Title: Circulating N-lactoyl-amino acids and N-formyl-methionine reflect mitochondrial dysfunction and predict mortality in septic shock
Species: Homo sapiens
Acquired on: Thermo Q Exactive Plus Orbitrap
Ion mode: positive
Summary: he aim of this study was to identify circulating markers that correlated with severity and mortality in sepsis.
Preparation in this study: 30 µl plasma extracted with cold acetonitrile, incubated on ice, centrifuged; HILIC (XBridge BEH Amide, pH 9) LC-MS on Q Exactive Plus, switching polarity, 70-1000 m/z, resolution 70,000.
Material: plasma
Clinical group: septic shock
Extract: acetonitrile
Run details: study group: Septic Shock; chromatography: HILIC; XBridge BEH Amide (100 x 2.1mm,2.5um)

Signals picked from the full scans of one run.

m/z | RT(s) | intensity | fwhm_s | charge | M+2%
119.086 | 774 | 1.9e5 | 161 | - | -
108.044 | 780 | 6.1e4 | 175 | - | -
89.107 | 780 | 4.2e4 | 79 | - | -
85.028 | 781 | 4.7e4 | 125 | - | -
118.069 | 786 | 4.8e4 | 476 | - | -
203.053 | 789 | 1.0e5 | 110 | - | -
144.066 | 789 | 8.4e4 | 359 | - | -
180.087 | 790 | 1.2e5 | 385 | - | -
106.069 | 790 | 6.7e4 | 153 | - | -
145.050 | 790 | 4.4e4 | 89 | - | -
81.070 | 791 | 3.8e4 | 121 | - | -
186.107 | 797 | 4.2e4 | 170 | - | -
209.073 | 797 | 4.1e4 | 98 | - | -
214.090 | 798 | 2.9e5 | 118 | - | -
198.944 | 798 | 2.6e5 | 123 | - | -
210.061 | 798 | 5.1e4 | 87 | - | -
112.039 | 798 | 2.9e4 | 224 | - | -
198.097 | 799 | 3.1e4 | 98 | - | -
137.133 | 811 | 4.3e4 | 101 | - | -
176.962 | 812 | 2.6e5 | 127 | - | -
84.044 | 815 | 4.1e5 | 192 | 1 | -
168.096 | 815 | 8.4e4 | 459 | - | -
132.075 | 815 | 5.7e4 | 143 | - | -
254.939 | 815 | 4.6e4 | 196 | - | -
100.039 | 816 | 8.3e4 | 401 | - | -
288.196 | 816 | 5.2e4 | 127 | - | -
127.039 | 816 | 3.2e4 | 102 | - | -
79.021 | 832 | 2.9e4 | 161 | - | -
88.039 | 836 | 4.6e4 | 147 | - | -
114.073 | 836 | 2.8e4 | 122 | - | -
87.046 | 836 | 2.8e4 | 61 | - | -
209.990 | 840 | 1.1e5 | 75 | 1 | -
168.998 | 840 | 9.7e4 | 63 | - | -
279.030 | 840 | 3.8e4 | 118 | - | -
368.002 | 840 | 3.5e4 | 235 | - | -
196.955 | 840 | 2.7e4 | 51 | - | -
175.985 | 841 | 6.2e4 | 79 | - | -
122.060 | 841 | 5.5e4 | 115 | - | -
139.050 | 841 | 3.7e4 | 259 | - | -
161.024 | 843 | 5.0e5 | 63 | - | -
318.939 | 843 | 1.7e5 | 34 | - | -
126.055 | 843 | 1.3e5 | 178 | - | -
224.965 | 843 | 1.2e5 | 74 | - | -
88.058 | 843 | 1.1e5 | 123 | - | -
346.020 | 843 | 1.1e5 | 194 | - | -
124.039 | 843 | 7.4e4 | 231 | - | -
157.975 | 843 | 7.0e4 | 98 | - | -
501.199 | 843 | 6.2e4 | 131 | 1 | -
261.088 | 843 | 3.5e4 | 89 | - | -
215.093 | 843 | 3.4e4 | 108 | - | -
150.086 | 843 | 3.3e4 | 270 | - | -
131.070 | 843 | 3.3e4 | 77 | - | -
255.974 | 843 | 3.2e4 | 56 | - | -
572.236 | 843 | 3.1e4 | 107 | - | -
190.980 | 843 | 2.9e4 | 72 | - | -
254.975 | 844 | 3.9e5 | 62 | - | -
199.009 | 844 | 1.7e5 | 66 | - | -
114.066 | 844 | 1.6e5 | 22 | - | -
240.000 | 844 | 1.5e5 | 69 | 1 | -
274.932 | 844 | 1.4e5 | 79 | - | -
174.973 | 844 | 1.1e5 | 67 | - | -
199.001 | 844 | 9.0e4 | 233 | - | -
290.906 | 844 | 8.2e4 | 83 | - | -
210.988 | 844 | 7.9e4 | 67 | - | -
316.979 | 844 | 6.4e4 | 83 | - | -
286.968 | 844 | 4.8e4 | 87 | - | -
220.991 | 844 | 4.8e4 | 31 | - | -
103.050 | 844 | 4.7e4 | 371 | - | -
256.973 | 844 | 4.6e4 | 66 | - | -
76.039 | 844 | 4.0e4 | 142 | - | -
235.061 | 844 | 3.6e4 | 89 | - | -
121.032 | 844 | 3.5e4 | 70 | - | -
332.953 | 844 | 3.4e4 | 29 | - | -
129.055 | 844 | 3.4e4 | 77 | - | -
159.970 | 844 | 3.3e4 | 75 | - | -
313.983 | 845 | 1.3e5 | 51 | 1 | 12
96.995 | 845 | 6.6e4 | 67 | - | -
165.055 | 845 | 4.9e4 | 8 | - | -
382.200 | 845 | 4.3e4 | 96 | - | -
317.943 | 845 | 4.0e4 | 33 | - | -
216.036 | 845 | 3.7e4 | 52 | - | -
312.987 | 845 | 3.5e4 | 33 | - | -
161.096 | 845 | 3.0e4 | 10 | - | -
319.938 | 845 | 3.0e4 | 39 | - | -
317.172 | 847 | 9.8e4 | 9 | - | -
333.146 | 847 | 4.1e4 | 12 | - | -
143.070 | 847 | 3.6e4 | 92 | - | -
295.191 | 848 | 1.1e5 | 5 | - | -
113.060 | 848 | 3.7e4 | 142 | - | -
231.066 | 849 | 4.1e5 | 41 | 1 | -
191.074 | 849 | 3.0e5 | 47 | 1 | -
167.037 | 849 | 8.3e4 | 29 | - | -
245.024 | 849 | 8.0e4 | 33 | - | -
247.040 | 849 | 7.8e4 | 46 | - | -
101.060 | 849 | 4.7e4 | 125 | - | -
409.200 | 849 | 4.1e4 | 22 | - | -
99.044 | 849 | 3.8e4 | 131 | - | -
219.069 | 849 | 3.0e4 | 38 | - | -
311.163 | 849 | 3.0e4 | 16 | - | -
194.118 | 850 | 3.3e5 | 16 | 1 | -
189.058 | 850 | 2.9e5 | 29 | 1 | -
165.022 | 850 | 1.3e5 | 48 | - | -
134.118 | 850 | 7.7e4 | 39 | - | -
229.050 | 852 | 5.0e5 | 31 | 1 | 4
265.027 | 852 | 3.3e4 | 10 | - | -
299.258 | 853 | 7.2e4 | 5 | - | -
124.051 | 853 | 2.9e4 | 71 | - | -
172.133 | 854 | 1.4e5 | 9 | - | -
185.081 | 854 | 8.2e4 | 18 | - | -
217.107 | 854 | 7.7e4 | 25 | - | -
155.107 | 854 | 4.0e4 | 13 | - | -
122.071 | 856 | 2.1e5 | 16 | - | -
339.264 | 856 | 9.7e4 | 6 | - | -
108.056 | 856 | 7.2e4 | 18 | - | -
186.149 | 856 | 6.2e4 | 8 | - | -
223.064 | 856 | 5.9e4 | 16 | - | -
192.088 | 856 | 5.6e4 | 19 | - | -
241.070 | 856 | 4.0e4 | 17 | - | -
161.081 | 856 | 3.6e4 | 83 | - | -
150.066 | 856 | 2.7e4 | 49 | - | -
120.056 | 857 | 2.6e5 | 16 | 1 | -
316.188 | 857 | 2.3e5 | 6 | 1 | -
327.008 | 857 | 1.5e5 | 6 | - | -
329.005 | 857 | 1.3e5 | 6 | - | -
214.180 | 857 | 1.3e5 | 6 | - | -
200.165 | 857 | 9.5e4 | 6 | - | -
149.082 | 857 | 7.4e4 | 16 | - | -
294.207 | 857 | 7.3e4 | 6 | - | -
220.133 | 857 | 6.6e4 | 5 | - | -
163.076 | 857 | 6.4e4 | 8 | - | -
109.101 | 857 | 6.1e4 | 14 | - | -
332.162 | 857 | 6.0e4 | 5 | - | -
173.082 | 857 | 6.0e4 | 14 | - | -
199.169 | 857 | 5.3e4 | 10 | - | -
159.067 | 857 | 4.7e4 | 10 | - | -
98.984 | 857 | 4.6e4 | 6 | - | -
163.098 | 857 | 4.4e4 | 14 | - | -
331.002 | 857 | 4.4e4 | 6 | - | -
227.175 | 857 | 4.2e4 | 14 | - | -
239.128 | 857 | 4.2e4 | 6 | - | -
200.997 | 857 | 4.0e4 | 273 | - | -
177.077 | 857 | 3.5e4 | 16 | - | -
304.248 | 857 | 3.4e4 | 12 | - | -
161.096 | 857 | 3.1e4 | 5 | - | -
227.201 | 857 | 2.9e4 | 8 | - | -
228.196 | 858 | 2.9e5 | 6 | - | -
174.078 | 858 | 9.9e4 | 13 | - | -
399.251 | 858 | 6.8e4 | 6 | - | -
143.118 | 858 | 6.1e4 | 12 | - | -
135.067 | 858 | 5.7e4 | 17 | - | -
158.154 | 858 | 5.6e4 | 8 | - | -
95.086 | 858 | 4.7e4 | 38 | - | -
136.087 | 858 | 4.3e4 | 17 | - | -
177.055 | 858 | 3.3e4 | 5 | - | -
250.178 | 858 | 3.3e4 | 5 | - | -
149.024 | 860 | 5.1e5 | 10 | 1 | -
415.212 | 860 | 1.2e5 | 8 | 1 | -
432.238 | 860 | 8.2e4 | 9 | - | -
473.265 | 860 | 4.5e4 | 8 | - | -
148.087 | 860 | 4.3e4 | 23 | - | -
146.071 | 860 | 3.5e4 | 13 | - | -
241.216 | 860 | 2.7e4 | 6 | - | -
313.144 | 861 | 5.0e5 | 10 | 1 | -
279.159 | 861 | 2.3e5 | 9 | 1 | -
91.054 | 861 | 2.0e5 | 13 | - | -
205.086 | 861 | 1.3e5 | 10 | - | -
262.238 | 861 | 1.1e5 | 8 | - | -
288.254 | 861 | 9.8e4 | 10 | - | -
258.243 | 861 | 7.0e4 | 8 | - | -
179.118 | 861 | 4.5e4 | 10 | - | -
111.067 | 861 | 3.3e4 | 29 | - | -
107.070 | 861 | 3.2e4 | 10 | - | -
255.232 | 861 | 3.1e4 | 10 | - | -
200.201 | 861 | 2.9e4 | 6 | - | -
147.055 | 861 | 2.9e4 | 13 | - | -
358.201 | 861 | 2.8e4 | 5 | - | -
290.269 | 862 | 7.8e5 | 8 | 1 | -
228.232 | 862 | 7.4e4 | 12 | - | -
353.266 | 862 | 7.1e4 | 8 | - | -
318.300 | 862 | 6.8e4 | 8 | - | -
197.989 | 862 | 6.1e4 | 51 | - | -
270.279 | 862 | 3.2e4 | 5 | - | -
352.321 | 862 | 3.1e4 | 6 | - | -
336.326 | 862 | 3.1e4 | 6 | - | -
286.274 | 862 | 3.0e4 | 6 | - | -
256.264 | 863 | 1.6e5 | 6 | 1 | -
282.279 | 863 | 1.2e5 | 8 | 1 | -
134.071 | 863 | 1.2e5 | 17 | - | -
259.061 | 863 | 1.0e5 | 68 | - | -
217.083 | 863 | 4.6e4 | 17 | - | -
282.048 | 863 | 3.6e4 | 44 | - | -
554.176 | 863 | 3.1e4 | 5 | - | -
263.038 | 865 | 1.6e5 | 55 | - | -
430.162 | 865 | 1.6e5 | 81 | - | -
261.077 | 865 | 1.2e5 | 65 | - | -
142.123 | 865 | 1.0e5 | 19 | - | -
331.045 | 865 | 9.0e4 | 43 | - | -
288.004 | 865 | 6.8e4 | 52 | - | -
381.298 | 865 | 6.8e4 | 8 | - | -
302.940 | 865 | 4.3e4 | 60 | - | -
